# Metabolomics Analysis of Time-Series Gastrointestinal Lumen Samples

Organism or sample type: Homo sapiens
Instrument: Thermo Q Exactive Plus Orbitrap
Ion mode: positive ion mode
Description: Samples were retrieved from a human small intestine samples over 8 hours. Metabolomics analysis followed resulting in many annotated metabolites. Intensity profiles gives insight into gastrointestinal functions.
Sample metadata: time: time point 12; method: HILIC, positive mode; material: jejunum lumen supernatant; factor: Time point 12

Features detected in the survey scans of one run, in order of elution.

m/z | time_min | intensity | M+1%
74.0966 | 2.48 | 1.8e6 | -
181.0725 | 2.48 | 3.5e5 | -
92.0371 | 2.48 | 3.2e5 | -
102.1280 | 2.50 | 1.3e6 | -
146.9807 | 2.51 | 7.1e5 | 4
568.2954 | 2.53 | 8.9e5 | 33
536.0904 | 2.53 | 3.9e5 | -
168.0660 | 2.53 | 2.8e5 | -
188.1075 | 2.54 | 2.5e6 | 11
301.1402 | 2.54 | 5.2e5 | 14
451.3541 | 2.55 | 3.8e5 | 36
60.0447 | 2.56 | 8.6e5 | -
369.3484 | 2.56 | 4.0e5 | 33
319.1661 | 2.56 | 2.7e5 | -
163.1332 | 2.57 | 1.0e6 | -
88.1123 | 2.57 | 8.5e5 | -
184.1337 | 2.57 | 6.3e5 | 11
381.1453 | 2.57 | 4.6e5 | 27
867.6478 | 2.57 | 3.0e5 | 56
479.3855 | 2.58 | 2.1e6 | 24
426.3224 | 2.58 | 1.0e6 | 27
456.3098 | 2.58 | 3.8e5 | 27
454.3536 | 2.58 | 3.6e5 | 24
214.1458 | 2.59 | 5.4e5 | -
402.3586 | 2.60 | 2.7e5 | -
522.0748 | 2.61 | 3.2e5 | -
118.0654 | 2.62 | 2.5e6 | -
60.0447 | 2.62 | 7.9e5 | -
294.1708 | 2.62 | 2.6e5 | 13
298.0977 | 2.64 | 6.7e5 | 11
74.0966 | 2.64 | 1.8e6 | -
141.0007 | 2.65 | 2.4e6 | 7
88.1123 | 2.66 | 8.4e5 | -
60.0447 | 2.66 | 8.0e5 | -
214.1485 | 2.66 | 5.1e5 | 7
410.2674 | 2.66 | 4.2e5 | 25
184.1125 | 2.67 | 2.8e5 | 9
118.0655 | 2.68 | 2.4e6 | -
74.0966 | 2.69 | 1.9e6 | -
60.0447 | 2.69 | 8.1e5 | -
158.0816 | 2.70 | 2.6e5 | -
180.1024 | 2.70 | 3.3e5 | -
412.3068 | 2.70 | 3.1e5 | 28
60.0447 | 2.73 | 7.1e5 | -
248.1286 | 2.73 | 2.6e5 | -
178.1232 | 2.74 | 5.0e5 | -
214.1500 | 2.74 | 4.7e5 | -
102.1280 | 2.75 | 1.3e6 | -
431.3853 | 2.76 | 6.3e5 | -
63.3663 | 2.76 | 5.4e5 | -
195.0657 | 2.76 | 2.8e5 | -
60.0447 | 2.76 | 7.7e5 | -
101.0793 | 2.76 | 6.2e5 | -
74.0966 | 2.77 | 1.8e6 | -
118.0655 | 2.78 | 2.3e6 | -
214.0336 | 2.78 | 6.2e5 | -
88.1123 | 2.78 | 8.1e5 | -
199.1082 | 2.78 | 2.5e5 | -
242.1507 | 2.81 | 3.0e5 | -
218.1183 | 2.82 | 2.9e5 | -
176.1074 | 2.83 | 2.0e6 | 11
340.2602 | 2.83 | 3.1e5 | -
214.1453 | 2.84 | 5.1e5 | -
74.0966 | 2.84 | 1.9e6 | -
60.0447 | 2.84 | 7.5e5 | -
77.0388 | 2.85 | 1.4e6 | -
102.1280 | 2.85 | 1.4e6 | -
562.3785 | 2.87 | 2.9e5 | 41
102.1280 | 2.87 | 1.3e6 | -
351.1348 | 2.89 | 1.6e6 | 24
136.1124 | 2.89 | 4.6e5 | -
190.1230 | 2.89 | 4.1e5 | -
74.0966 | 2.91 | 1.9e6 | -
62.0369 | 2.91 | 7.6e5 | -
218.1183 | 2.92 | 3.4e5 | -
339.3460 | 2.94 | 4.8e5 | -
150.0587 | 2.94 | 4.3e5 | -
86.0602 | 2.94 | 4.0e5 | -
247.1082 | 2.94 | 2.8e5 | 15
274.1227 | 2.94 | 2.2e6 | 13
62.0433 | 2.94 | 2.0e6 | -
62.0370 | 2.94 | 1.3e6 | -
214.1022 | 2.94 | 8.3e5 | -
398.3751 | 2.96 | 3.3e5 | -
463.2888 | 2.96 | 3.1e5 | 33
274.2748 | 2.97 | 4.4e5 | 22
114.0916 | 2.97 | 4.2e5 | -
517.3205 | 2.97 | 2.7e5 | -
244.1339 | 2.97 | 1.5e6 | 15
182.1908 | 2.97 | 1.4e6 | 11
481.2993 | 2.97 | 7.4e5 | -
88.1123 | 2.98 | 9.3e5 | -
536.0904 | 2.99 | 4.5e5 | 36
335.1247 | 2.99 | 3.0e5 | 32
214.0334 | 3.02 | 5.7e5 | -
562.3789 | 3.02 | 3.2e5 | -
141.0007 | 3.03 | 2.6e6 | -
465.3335 | 3.03 | 5.9e5 | 34
74.0966 | 3.04 | 1.7e6 | -
102.1280 | 3.04 | 1.3e6 | -
